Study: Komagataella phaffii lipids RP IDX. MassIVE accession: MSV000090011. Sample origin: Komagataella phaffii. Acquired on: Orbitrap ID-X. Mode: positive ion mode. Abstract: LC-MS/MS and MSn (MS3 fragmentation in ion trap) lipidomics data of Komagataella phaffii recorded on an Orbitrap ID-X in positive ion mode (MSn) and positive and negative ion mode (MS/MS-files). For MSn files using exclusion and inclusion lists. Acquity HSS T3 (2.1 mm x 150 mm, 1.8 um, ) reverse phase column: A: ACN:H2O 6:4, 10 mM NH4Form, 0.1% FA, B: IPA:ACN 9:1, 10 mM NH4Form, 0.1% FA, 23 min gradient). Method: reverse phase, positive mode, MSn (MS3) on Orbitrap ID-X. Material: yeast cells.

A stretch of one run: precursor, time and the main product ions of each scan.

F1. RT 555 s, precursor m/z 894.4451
{437.2440, 56} {739.5140, 508} {826.5151, 999}

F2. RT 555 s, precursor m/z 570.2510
{165.0320, 67} {204.9581, 117} {233.8140, 113} {460.8830, 93} {461.2210, 621} {483.1530, 999} {483.5190, 56} {484.1770, 114} {484.8060, 44} {487.8590, 47}

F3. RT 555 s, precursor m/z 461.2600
{124.9240, 999} {180.8130, 638} {181.1340, 113}

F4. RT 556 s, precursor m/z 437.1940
{436.7780, 32} {437.1810, 999} {437.6760, 162}

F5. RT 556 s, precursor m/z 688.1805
{223.0700, 176} {224.0440, 108} {225.0580, 159} {282.0510, 135} {282.9780, 73} {284.9880, 108} {286.0740, 142} {287.0240, 92} {288.0660, 75} {298.1081, 83} {299.1430, 153} {301.0790, 91} {355.1680, 471} {356.0850, 999} {357.0341, 869} {358.0700, 718} {371.1470, 243} {372.0391, 287} {373.0090, 460} {374.0840, 363} {431.0380, 56} {548.7710, 78}

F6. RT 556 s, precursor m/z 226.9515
{84.8880, 142} {90.9560, 999} {126.0000, 75} {158.9241, 115}

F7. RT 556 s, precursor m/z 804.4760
{461.1850, 153} {717.5010, 999} {718.1160, 47}

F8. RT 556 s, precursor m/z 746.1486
{149.0720, 70} {222.9761, 251} {225.2830, 52} {281.1011, 462} {284.8361, 161} {296.9480, 49} {298.9350, 123} {299.2360, 133} {355.1190, 75} {359.9140, 58} {387.1480, 64} {413.9410, 61} {414.6660, 79} {415.0481, 655} {418.9340, 129} {431.3190, 153} {435.1620, 85} {489.0880, 999} {505.7650, 95} {507.0540, 184} {609.7621, 58} {686.3270, 95}

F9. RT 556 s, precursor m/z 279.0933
{57.0720, 20} {58.9860, 15} {90.8680, 10} {108.0580, 13} {117.0330, 11} {122.9430, 17} {149.0350, 140} {164.8430, 23} {167.0660, 52} {171.9260, 25} {173.2040, 13} {177.9140, 9} {195.0071, 68} {200.9190, 18} {204.8450, 10} {219.1190, 34} {223.0970, 92} {232.7571, 19} {250.7590, 37} {251.1350, 160} {279.0940, 999}

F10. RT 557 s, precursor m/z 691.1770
{227.1961, 103} {284.1440, 142} {284.8621, 267} {286.9301, 160} {288.0250, 123} {300.0000, 154} {300.9520, 111} {356.1741, 226} {357.0030, 999} {358.0830, 600} {358.9280, 325} {359.2591, 93} {359.9650, 181} {360.7240, 101} {373.0730, 269} {373.9561, 298} {374.9370, 224} {375.2570, 242} {376.2920, 118} {418.7440, 94} {433.0200, 213} {550.4401, 104}

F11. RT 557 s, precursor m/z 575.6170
{78.9890, 125} {81.0630, 999} {83.0660, 321} {91.0160, 65} {93.1251, 207} {95.1220, 914} {97.1021, 254} {105.0930, 59} {107.1080, 118} {109.1131, 550} {111.0820, 84} {119.1251, 84} {121.0870, 175} {123.1121, 278} {133.0690, 97} {135.0710, 67} {137.1691, 124} {147.1350, 78} {149.0740, 51} {161.0961, 70} {175.1070, 64}

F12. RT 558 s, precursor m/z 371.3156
{71.0551, 101} {101.0880, 313} {110.9990, 475} {129.0550, 999} {147.0981, 974} {221.1140, 62} {241.0920, 47} {268.2620, 50} {285.0640, 56} {355.0731, 123}

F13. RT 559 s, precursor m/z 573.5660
{81.0430, 999} {83.0331, 283} {85.0460, 74} {90.8860, 88} {93.0780, 224} {97.0881, 404} {105.0970, 50} {107.1280, 157} {111.1350, 67} {119.1140, 45} {121.0971, 375} {123.1041, 247} {133.0830, 78} {135.0561, 219} {137.1670, 137} {137.8651, 51} {147.1260, 58} {149.0780, 86} {163.1310, 45} {167.0901, 44} {175.1140, 50} {245.1570, 42}

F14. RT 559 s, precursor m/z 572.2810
{79.0120, 110} {81.0900, 999} {83.0370, 354} {85.0430, 60} {97.0860, 89} {99.0580, 67} {105.1260, 61} {107.1451, 208} {109.0540, 308} {119.0660, 80} {123.1250, 141} {127.1100, 75} {135.1070, 231} {137.1490, 104} {147.0701, 87} {149.0801, 80} {152.8310, 40} {179.1000, 46}

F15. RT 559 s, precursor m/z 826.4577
{184.0190, 431} {435.1190, 43} {437.2950, 118} {459.1710, 55} {483.0450, 48} {739.4700, 999} {740.7680, 62} {741.1910, 57} {782.3181, 58} {782.6880, 399} {783.7680, 57} {805.8831, 42}

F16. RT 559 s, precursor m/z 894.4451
{371.1050, 47} {429.1280, 41} {437.2931, 112} {570.3680, 57} {739.4750, 605} {739.8810, 41} {826.5361, 999}

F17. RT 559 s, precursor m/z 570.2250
{204.9740, 224} {461.1730, 302} {461.7111, 68} {462.1450, 180} {483.2270, 999} {484.3120, 84}

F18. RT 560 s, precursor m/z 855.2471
{228.0340, 43} {284.9850, 78} {286.9510, 77} {300.0691, 41} {301.3600, 40} {342.0710, 42} {354.9570, 97} {355.8860, 72} {356.2290, 45} {357.1240, 215} {357.9810, 131} {359.1020, 92} {360.1090, 61} {361.9350, 37} {373.2071, 75} {374.1580, 59} {431.9300, 46} {432.2470, 41} {433.0950, 37} {434.0351, 48} {448.0920, 65} {855.2581, 999}

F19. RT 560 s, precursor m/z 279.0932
{57.0000, 304} {81.0221, 258} {83.0460, 67} {90.9541, 565} {95.0690, 85} {148.9241, 710} {167.0321, 370} {175.0090, 86} {195.2320, 171} {201.1401, 470} {208.9721, 257} {219.0540, 774} {223.0080, 912} {233.9620, 130} {250.9451, 999}

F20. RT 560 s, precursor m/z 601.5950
{79.1020, 126} {81.0510, 872} {82.0300, 59} {83.1110, 549} {83.9840, 51} {85.0840, 51} {90.9460, 79} {93.0720, 253} {95.0420, 999} {97.1170, 477} {107.0541, 246} {109.1310, 451} {111.0900, 117} {119.1511, 98} {123.0491, 362} {133.0520, 71} {135.1750, 293} {137.0540, 112} {148.9770, 118} {151.0660, 122} {163.1300, 82} {205.1990, 53}

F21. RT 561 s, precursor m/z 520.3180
{86.0880, 155} {104.1301, 675} {125.0920, 149} {145.0310, 62} {166.0740, 91} {184.0251, 999} {502.4980, 118}

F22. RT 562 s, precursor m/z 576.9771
{80.9891, 948} {83.9920, 49} {85.0800, 383} {86.0650, 55} {93.0030, 172} {94.0690, 48} {95.1311, 999} {97.0750, 225} {107.0880, 99} {109.1330, 466} {110.1250, 130} {111.0481, 55} {119.0450, 119} {122.0471, 60} {123.0980, 299} {124.0890, 73} {133.1041, 109} {134.1090, 53} {135.0781, 65} {137.1300, 105} {161.0291, 70} {189.1670, 62}

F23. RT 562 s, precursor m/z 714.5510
{90.9571, 51} {128.1350, 64} {154.9960, 45} {249.0290, 43} {262.2330, 999} {280.2860, 90} {341.9180, 57} {504.4060, 48} {516.6240, 594} {518.5920, 108} {534.4700, 490} {599.6830, 195} {600.1251, 59} {696.6711, 610} {697.2141, 47}

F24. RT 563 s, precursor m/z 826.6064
{183.9680, 999} {739.3931, 170} {782.6440, 765} {783.1190, 55}

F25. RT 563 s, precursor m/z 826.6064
{461.2680, 47} {570.2990, 104} {739.4971, 999} {740.5090, 153} {782.6340, 977} {783.4110, 45}

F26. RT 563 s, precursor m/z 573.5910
{79.0020, 102} {81.0770, 999} {83.0360, 317} {93.1270, 252} {95.1140, 841} {107.1470, 341} {109.1440, 541} {111.1110, 201} {119.0160, 42} {121.0660, 426} {123.0620, 335} {127.1500, 49} {133.0690, 81} {135.0910, 381} {137.0920, 107} {146.9561, 46} {149.1421, 129} {163.1900, 48} {175.1031, 57} {237.1611, 41}

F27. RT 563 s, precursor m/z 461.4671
{124.8830, 379} {461.4701, 999}

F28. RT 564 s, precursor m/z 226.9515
{84.9120, 130} {90.9471, 999} {99.9610, 65} {126.0540, 103} {143.9120, 58} {158.9620, 190}

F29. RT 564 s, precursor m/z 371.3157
{71.0340, 132} {72.9591, 60} {83.0440, 48} {101.0411, 241} {111.0171, 641} {129.0890, 999} {147.0381, 794} {241.0650, 76} {259.0510, 65} {285.0400, 65} {301.3470, 42}

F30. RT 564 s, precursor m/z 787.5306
{226.9981, 51} {574.5121, 65} {601.6691, 168} {602.5610, 999} {603.2531, 61}

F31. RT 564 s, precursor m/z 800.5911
{612.6140, 75} {617.3610, 221} {622.3280, 81} {664.7810, 107} {713.4731, 170} {732.6030, 241} {735.4690, 51} {738.2281, 97} {741.3430, 232} {741.7390, 83} {742.5170, 88} {744.3370, 44} {756.2950, 66} {756.7310, 999} {757.6780, 61} {762.6930, 51} {779.4241, 90}

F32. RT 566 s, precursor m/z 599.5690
{78.9500, 60} {81.0771, 650} {83.1020, 209} {91.0941, 52} {92.9690, 191} {95.1030, 999} {96.1000, 161} {96.9380, 62} {107.0860, 284} {109.1000, 682} {110.0510, 54} {122.9910, 344} {147.0421, 330} {152.9930, 64} {222.1710, 41} {245.2120, 70}

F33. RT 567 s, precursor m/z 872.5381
{146.9921, 128} {599.6050, 99} {621.5361, 337} {745.5281, 407} {804.5820, 999} {805.0650, 43} {805.4100, 58} {805.7230, 88}

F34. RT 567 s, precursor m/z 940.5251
{146.9160, 128} {621.4800, 270} {745.5850, 424} {804.6141, 999} {805.0970, 45} {805.6121, 190}

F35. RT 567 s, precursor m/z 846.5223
{146.9220, 162} {573.4060, 82} {573.7630, 60} {595.5710, 319} {719.5690, 472} {778.6061, 999} {779.1650, 51} {779.7441, 42}

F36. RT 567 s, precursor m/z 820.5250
{162.9080, 317} {637.4720, 92} {761.4870, 999} {762.0161, 80} {762.5491, 70}

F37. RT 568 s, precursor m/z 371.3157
{71.0390, 145} {101.0900, 208} {111.0540, 528} {129.0940, 999} {147.0190, 659} {268.2920, 56} {284.9070, 74}

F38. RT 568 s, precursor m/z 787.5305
{351.3770, 55} {601.5420, 108} {602.5441, 999}

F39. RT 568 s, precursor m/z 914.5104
{146.9420, 90} {184.0330, 71} {573.5610, 123} {595.4650, 584} {621.5541, 45} {719.5130, 382} {778.2690, 85} {778.6201, 999} {779.3251, 85} {804.7161, 136} {820.6640, 53}

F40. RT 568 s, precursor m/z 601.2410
{78.9430, 202} {81.1000, 988} {83.0210, 348} {85.0800, 71} {91.0710, 52} {93.1050, 300} {95.0581, 999} {97.0770, 264} {105.1111, 63} {107.0930, 269} {111.0880, 94} {119.0050, 52} {121.0940, 388} {122.1300, 40} {123.1451, 195} {133.0810, 138} {135.1131, 333} {147.0710, 53} {149.1720, 147} {153.0801, 54} {161.0440, 114} {247.1640, 44}

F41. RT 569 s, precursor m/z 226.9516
{84.9760, 124} {90.9871, 999} {121.0460, 50} {126.0150, 88} {143.9531, 61} {158.8590, 120}

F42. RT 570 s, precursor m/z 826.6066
{183.9910, 999} {739.4210, 57} {758.7160, 46} {782.6270, 837}

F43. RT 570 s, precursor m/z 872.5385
{146.9300, 140} {599.5920, 111} {600.1000, 42} {621.5500, 691} {739.5211, 49} {745.5480, 465} {804.6641, 999} {805.3771, 90} {805.8520, 54}

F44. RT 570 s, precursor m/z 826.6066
{570.2040, 51} {739.4901, 455} {740.4351, 62} {758.5521, 177} {782.5651, 999} {783.0731, 61}

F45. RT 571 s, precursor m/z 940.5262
{147.0240, 130} {599.4140, 70} {621.4521, 344} {621.8550, 42} {745.5830, 361} {804.6490, 999} {805.5930, 88} {872.8121, 44}

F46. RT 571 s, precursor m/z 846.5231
{146.9901, 47} {595.5540, 226} {596.1240, 40} {719.4821, 255} {778.5870, 999}

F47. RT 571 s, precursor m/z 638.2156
{223.0040, 48} {280.7100, 77} {281.0390, 182} {285.0230, 100} {297.1700, 99} {298.9720, 63} {355.0590, 999} {358.3400, 46} {358.9080, 137} {371.0830, 346} {371.4050, 150} {429.0701, 202} {429.5200, 46} {444.8170, 58} {445.1190, 137} {473.7621, 40} {519.1390, 55}

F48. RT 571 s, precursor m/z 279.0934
{73.1080, 102} {105.0160, 90} {147.1520, 80} {148.8871, 943} {165.1630, 120} {166.9960, 544} {171.0820, 241} {172.8830, 108} {176.9360, 73} {193.1680, 90} {195.0980, 668} {219.0990, 551} {222.9970, 999} {232.7590, 139} {233.0861, 235} {251.1350, 375} {262.1960, 256}

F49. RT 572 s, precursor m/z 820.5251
{162.9380, 239} {328.9230, 81} {561.8690, 41} {595.6320, 44} {637.4590, 107} {761.5740, 999}

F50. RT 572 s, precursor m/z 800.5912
{617.5570, 62} {711.3621, 41} {713.2970, 65} {714.4090, 50} {732.3801, 56} {732.7600, 129} {741.4360, 175} {742.3751, 66} {754.9130, 56} {756.5430, 999} {756.9740, 42} {757.4450, 44} {764.8210, 42} {777.4261, 53} {779.6480, 113}

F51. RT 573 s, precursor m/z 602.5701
{79.0000, 306} {79.9960, 52} {81.0220, 909} {82.1080, 73} {83.0860, 364} {95.0450, 999} {96.0600, 98} {97.0640, 480} {107.1260, 229} {109.1240, 558} {113.0481, 56} {121.1400, 499} {123.9980, 60} {133.1781, 175} {135.0851, 329} {136.1740, 87} {137.0070, 67} {149.1001, 100} {161.1830, 72} {163.1410, 95} {175.2131, 62} {264.1090, 72}

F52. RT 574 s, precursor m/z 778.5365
{146.9940, 416} {184.0540, 185} {463.1630, 49} {573.5380, 282} {595.4841, 999} {595.9620, 73} {596.4670, 65} {719.5281, 830}

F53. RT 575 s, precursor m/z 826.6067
{184.0560, 999} {739.4811, 75} {758.2490, 47} {758.6830, 71} {782.5870, 941}

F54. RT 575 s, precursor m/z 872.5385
{146.9711, 153} {599.8320, 47} {621.5081, 239} {745.6141, 352} {804.5961, 999} {805.0961, 50}

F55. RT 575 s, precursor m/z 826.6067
{739.4750, 565} {740.4910, 66} {758.5131, 207} {782.6721, 999}

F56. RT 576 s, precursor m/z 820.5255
{148.8610, 41} {162.9190, 332} {453.4120, 45} {477.1060, 54} {480.8490, 50} {599.6650, 53} {637.6740, 49} {638.2930, 43} {681.4680, 49} {761.5021, 999} {761.8790, 192}

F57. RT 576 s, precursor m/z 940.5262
{146.9190, 73} {599.4821, 90} {621.4840, 410} {745.3821, 229} {804.5640, 999} {805.6730, 75} {826.5330, 43}

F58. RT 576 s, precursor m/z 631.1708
{224.0180, 201} {225.0761, 301} {225.8011, 136} {227.1111, 134} {281.9910, 120} {284.9731, 246} {287.0010, 174} {356.0650, 184} {356.9900, 486} {357.9991, 999} {358.9470, 713} {360.1311, 352} {361.8880, 116} {363.0041, 183} {372.7740, 133} {373.1530, 205} {373.9690, 167} {375.1100, 373} {431.1360, 162} {434.2860, 317} {448.0580, 226} {449.9951, 177}

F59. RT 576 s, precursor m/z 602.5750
{79.0621, 113} {81.1121, 928} {83.0620, 443} {84.0670, 51} {85.0530, 48} {93.1111, 283} {95.1180, 999} {97.1110, 268} {104.9251, 45} {107.1100, 238} {110.9910, 91} {121.1330, 296} {123.0981, 151} {133.0650, 75} {135.0880, 245} {137.1290, 78} {147.0780, 90} {149.1280, 112} {151.1811, 73} {153.0910, 41}

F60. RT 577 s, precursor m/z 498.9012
{90.9670, 209} {104.9380, 114} {131.1540, 43} {158.9230, 477} {206.1091, 82} {225.9890, 68} {226.8891, 999} {295.0081, 81} {362.7390, 70} {480.1580, 60}
